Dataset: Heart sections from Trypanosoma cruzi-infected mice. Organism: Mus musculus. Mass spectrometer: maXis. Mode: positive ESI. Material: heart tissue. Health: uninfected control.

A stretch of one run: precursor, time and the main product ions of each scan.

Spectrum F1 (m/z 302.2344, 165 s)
{80.0512, 59}; {81.0707, 106}; {84.0484, 50}; {85.0309, 1000}; {93.0735, 98}; {104.0618, 51}; {105.0711, 67}; {117.0519, 45}; {123.0567, 230}; {129.0713, 54}; {184.0750, 44}; {201.1337, 42}; {205.0863, 61}; {219.1778, 53}; {233.1889, 42}; {243.1629, 72}; {302.2317, 198}

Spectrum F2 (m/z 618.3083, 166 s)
{76.0242, 200}; {79.0566, 217}; {81.0363, 125}; {81.0730, 119}; {83.0515, 126}; {83.0873, 99}; {84.0463, 87}; {86.0992, 403}; {91.0554, 129}; {93.0723, 130}; {95.0517, 152}; {95.0881, 125}; {98.9863, 83}; {104.1098, 344}; {109.1034, 180}; {116.0193, 68}; {119.0873, 89}; {125.0018, 484}; {130.0518, 79}; {131.0880, 89}; {139.1143, 170}; {184.0751, 1000}; {185.0784, 70}; {193.1241, 146}; {211.1344, 222}; {293.2132, 222}; {308.0928, 121}; {311.2257, 80}

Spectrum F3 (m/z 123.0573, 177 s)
{80.0522, 1000}; {96.0453, 365}; {106.0463, 95}; {123.0578, 872}

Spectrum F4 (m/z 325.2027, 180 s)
{79.0557, 560}; {80.0601, 163}; {81.0364, 631}; {81.0720, 1000}; {83.0494, 366}; {91.0553, 594}; {93.0727, 754}; {94.0462, 157}; {95.0500, 312}; {105.0440, 214}; {107.0509, 260}; {107.0841, 154}; {119.0868, 251}; {121.0624, 309}; {121.0998, 277}; {123.0809, 417}; {129.0734, 231}; {133.1004, 200}; {135.0819, 277}; {137.0980, 309}; {145.1057, 266}; {155.0669, 197}; {155.0856, 206}; {159.0795, 171}; {167.0873, 169}; {185.1325, 209}; {233.1616, 194}; {291.1934, 214}

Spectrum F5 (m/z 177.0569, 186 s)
{79.0563, 52}; {93.0374, 171}; {95.0089, 53}; {111.0424, 58}; {117.0681, 43}; {121.0361, 312}; {132.0455, 52}; {133.0571, 59}; {149.0261, 1000}; {150.0328, 74}

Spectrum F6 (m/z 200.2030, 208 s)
{79.0554, 52}; {88.0779, 117}; {90.9499, 60}; {91.0454, 54}; {93.0726, 150}; {102.0932, 79}; {104.0321, 60}; {117.9363, 60}; {198.1432, 31}; {200.2037, 1000}

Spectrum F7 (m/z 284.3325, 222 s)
{79.0572, 102}; {81.0708, 171}; {83.0484, 130}; {83.0884, 142}; {86.0611, 159}; {92.0613, 159}; {96.0900, 163}; {97.0689, 65}; {106.0740, 187}; {109.1034, 142}; {118.9800, 102}; {120.0894, 94}; {121.1049, 98}; {125.0933, 130}; {130.9981, 126}; {131.0888, 167}; {136.0942, 187}; {139.0009, 53}; {153.0694, 118}; {162.9854, 138}; {174.9856, 159}; {178.0581, 98}; {179.0001, 142}; {206.1693, 126}; {230.9017, 142}; {284.3314, 1000}

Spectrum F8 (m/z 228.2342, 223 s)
{79.0536, 31}; {82.0675, 32}; {88.0767, 103}; {91.0574, 32}; {95.0523, 23}; {102.0888, 24}; {116.1090, 51}; {116.9746, 46}; {124.0896, 28}; {131.0498, 33}; {146.9974, 30}; {158.1538, 94}; {172.1686, 22}; {194.1048, 41}; {226.0149, 13}; {228.2359, 1000}

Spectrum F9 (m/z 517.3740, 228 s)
{81.0720, 44}; {83.0879, 54}; {85.0472, 18}; {86.0969, 123}; {90.0626, 19}; {97.0544, 16}; {104.1117, 70}; {110.0781, 17}; {125.0016, 138}; {143.0160, 44}; {146.9860, 16}; {155.0676, 24}; {164.0716, 18}; {184.0739, 123}; {202.1684, 16}; {207.0094, 16}; {212.9193, 21}; {231.1454, 19}; {250.1975, 19}; {284.1398, 20}; {307.0933, 23}; {349.1770, 32}; {352.9201, 19}; {399.3749, 21}; {447.2959, 17}; {459.2509, 39}; {515.3864, 26}; {517.3741, 1000}

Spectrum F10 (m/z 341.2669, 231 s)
{87.0468, 98}; {91.0542, 39}; {95.0504, 98}; {107.0498, 126}; {107.0844, 95}; {110.0614, 95}; {114.1263, 98}; {116.0766, 109}; {119.0917, 119}; {119.9756, 105}; {123.1176, 98}; {140.0098, 133}; {169.0033, 95}; {173.0822, 133}; {175.9276, 112}; {201.1127, 98}; {207.1174, 95}; {211.0360, 63}; {227.1585, 119}; {270.7004, 140}; {281.1048, 105}; {299.2768, 105}; {304.2299, 84}; {341.2704, 1000}

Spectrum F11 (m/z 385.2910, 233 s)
{84.0792, 135}; {85.1005, 148}; {91.0558, 206}; {93.0738, 287}; {97.0688, 108}; {107.0868, 157}; {121.0659, 157}; {123.0826, 112}; {138.1321, 184}; {142.0775, 238}; {175.1131, 76}; {201.1357, 157}; {208.0863, 148}; {225.0483, 99}; {231.1081, 157}; {240.0311, 157}; {241.1662, 220}; {251.2202, 108}; {256.0132, 112}; {265.0983, 166}; {270.0661, 112}; {272.9973, 126}; {304.3050, 170}; {326.3438, 148}; {339.2743, 139}; {385.2909, 1000}

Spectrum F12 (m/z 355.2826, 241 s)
{81.0348, 132}; {106.0894, 77}; {116.9781, 148}; {147.0267, 58}; {157.0946, 138}; {184.0782, 55}; {201.1279, 58}; {210.9280, 105}; {228.9397, 74}; {241.1353, 98}; {282.0924, 80}; {293.1749, 49}; {336.2932, 86}; {339.3466, 80}; {353.3241, 105}; {355.2794, 1000}

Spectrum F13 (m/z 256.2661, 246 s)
{81.0686, 55}; {83.0873, 52}; {88.0771, 112}; {102.0944, 140}; {103.8468, 32}; {111.0956, 87}; {112.0810, 62}; {116.1109, 42}; {121.0967, 53}; {158.9870, 38}; {167.1516, 30}; {192.0081, 37}; {222.8796, 37}; {256.2668, 1000}

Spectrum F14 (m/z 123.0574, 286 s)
{78.0355, 28}; {80.0517, 527}; {83.0644, 28}; {95.0665, 33}; {96.0492, 68}; {123.0576, 1000}

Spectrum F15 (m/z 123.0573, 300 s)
{78.0366, 78}; {79.9449, 57}; {80.0528, 598}; {80.9335, 40}; {83.0622, 41}; {84.0688, 28}; {92.9465, 46}; {93.9629, 38}; {96.0482, 196}; {106.0320, 92}; {106.0649, 35}; {123.0572, 1000}

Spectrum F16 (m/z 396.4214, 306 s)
{81.0604, 37}; {102.0919, 98}; {105.0433, 20}; {129.9693, 30}; {131.0222, 38}; {134.0975, 37}; {140.0724, 26}; {144.1415, 233}; {144.9843, 43}; {154.0063, 39}; {158.9960, 48}; {167.0669, 60}; {183.1209, 41}; {185.0797, 25}; {200.2017, 31}; {200.9991, 34}; {223.1030, 42}; {226.9756, 47}; {228.2405, 47}; {284.2954, 44}; {308.3310, 26}; {355.3738, 39}; {396.4228, 1000}

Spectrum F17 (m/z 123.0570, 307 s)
{79.0400, 50}; {80.0521, 517}; {96.0448, 115}; {106.0298, 31}; {107.0636, 40}; {123.0570, 1000}

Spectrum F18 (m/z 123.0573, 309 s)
{78.0373, 69}; {80.0520, 809}; {81.0556, 94}; {83.0624, 35}; {96.0464, 78}; {106.0340, 46}; {106.0687, 62}; {123.0571, 1000}

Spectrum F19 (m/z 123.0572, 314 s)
{78.0361, 39}; {80.0516, 566}; {83.0601, 38}; {92.9490, 30}; {96.0480, 127}; {98.9514, 40}; {105.0496, 34}; {106.0309, 26}; {123.0568, 1000}

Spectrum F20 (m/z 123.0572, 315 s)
{78.0366, 22}; {80.0324, 28}; {80.0527, 392}; {83.0611, 62}; {84.0486, 44}; {95.0649, 19}; {96.0482, 130}; {97.0415, 25}; {106.0274, 29}; {109.0642, 29}; {123.0566, 1000}

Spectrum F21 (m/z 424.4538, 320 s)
{81.0708, 109}; {83.0879, 38}; {85.1031, 117}; {86.0314, 18}; {88.0792, 97}; {102.0913, 22}; {121.1072, 57}; {136.0372, 51}; {137.0965, 42}; {153.0014, 37}; {153.0991, 48}; {172.1682, 109}; {180.1716, 45}; {181.0446, 43}; {184.0756, 70}; {198.0889, 61}; {200.1994, 129}; {210.9157, 45}; {242.2513, 43}; {256.2596, 37}; {256.2814, 70}; {257.2758, 64}; {305.2351, 35}; {349.2282, 35}; {354.3694, 51}; {366.1728, 45}; {407.3247, 53}; {424.4518, 1000}

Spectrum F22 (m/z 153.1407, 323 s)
{93.0692, 105}; {95.0624, 118}; {95.0890, 95}; {96.0792, 59}; {97.0752, 92}; {108.0812, 89}; {111.0975, 105}; {124.0903, 105}; {153.1408, 1000}

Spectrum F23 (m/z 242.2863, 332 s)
{85.1044, 281}; {90.0485, 137}; {95.0768, 113}; {109.0765, 113}; {119.0854, 121}; {120.0832, 102}; {129.0485, 461}; {145.0684, 148}; {155.0697, 160}; {184.0962, 152}; {203.1338, 70}; {225.1403, 141}; {242.2875, 1000}

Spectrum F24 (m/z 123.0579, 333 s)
{78.0350, 103}; {80.0523, 476}; {83.0637, 79}; {96.0448, 118}; {107.0608, 23}; {123.0584, 1000}

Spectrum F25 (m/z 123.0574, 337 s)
{80.0514, 513}; {81.0490, 50}; {82.0684, 38}; {84.0582, 33}; {96.0490, 116}; {98.9544, 24}; {123.0581, 1000}

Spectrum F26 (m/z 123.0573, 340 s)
{78.0356, 142}; {80.0510, 394}; {84.0565, 29}; {96.0463, 104}; {123.0574, 1000}

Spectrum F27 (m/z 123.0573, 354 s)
{78.0380, 148}; {80.0517, 609}; {83.0646, 85}; {95.0588, 25}; {105.0452, 58}; {106.0416, 52}; {107.0603, 65}; {116.9736, 37}; {123.0576, 1000}

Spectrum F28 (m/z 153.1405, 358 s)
{85.0902, 67}; {91.0559, 74}; {94.0659, 94}; {96.0842, 94}; {107.0622, 59}; {111.0667, 47}; {119.9707, 79}; {121.9098, 67}; {125.1126, 121}; {137.1431, 97}; {153.1399, 1000}

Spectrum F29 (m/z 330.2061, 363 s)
{83.0656, 505}; {91.0582, 130}; {103.0556, 125}; {111.0625, 190}; {124.0876, 1000}; {126.0149, 55}; {148.0841, 250}; {150.0732, 185}; {153.0959, 135}; {165.1143, 350}; {184.0351, 165}; {184.0841, 120}; {207.1250, 165}; {209.1326, 75}; {237.8745, 115}; {256.0774, 190}; {268.3015, 105}; {283.1546, 105}; {289.1790, 225}

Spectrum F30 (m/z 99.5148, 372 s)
{74.9406, 88}; {88.0075, 381}; {92.9505, 169}; {95.9525, 40}; {97.0116, 1000}; {98.0079, 187}

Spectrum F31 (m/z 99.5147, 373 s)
{74.9381, 80}; {79.0034, 43}; {84.9457, 47}; {88.0062, 82}; {92.9503, 156}; {97.0121, 1000}; {98.0117, 198}

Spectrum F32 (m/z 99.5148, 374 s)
{74.9407, 44}; {84.0052, 44}; {86.9459, 44}; {88.0064, 301}; {97.0106, 1000}

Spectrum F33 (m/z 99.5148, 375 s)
{80.9313, 83}; {86.9444, 60}; {87.0043, 114}; {88.0075, 493}; {89.0041, 117}; {92.9506, 60}; {96.9490, 86}; {96.9764, 127}; {97.0124, 1000}; {98.0101, 132}

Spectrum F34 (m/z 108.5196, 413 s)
{93.0105, 88}; {95.0108, 333}; {96.0121, 1000}; {98.8826, 152}; {99.9519, 157}

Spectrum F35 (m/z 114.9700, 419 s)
{79.0555, 66}; {90.9502, 1000}; {91.9496, 57}; {100.9477, 56}; {108.9605, 279}; {110.9646, 44}
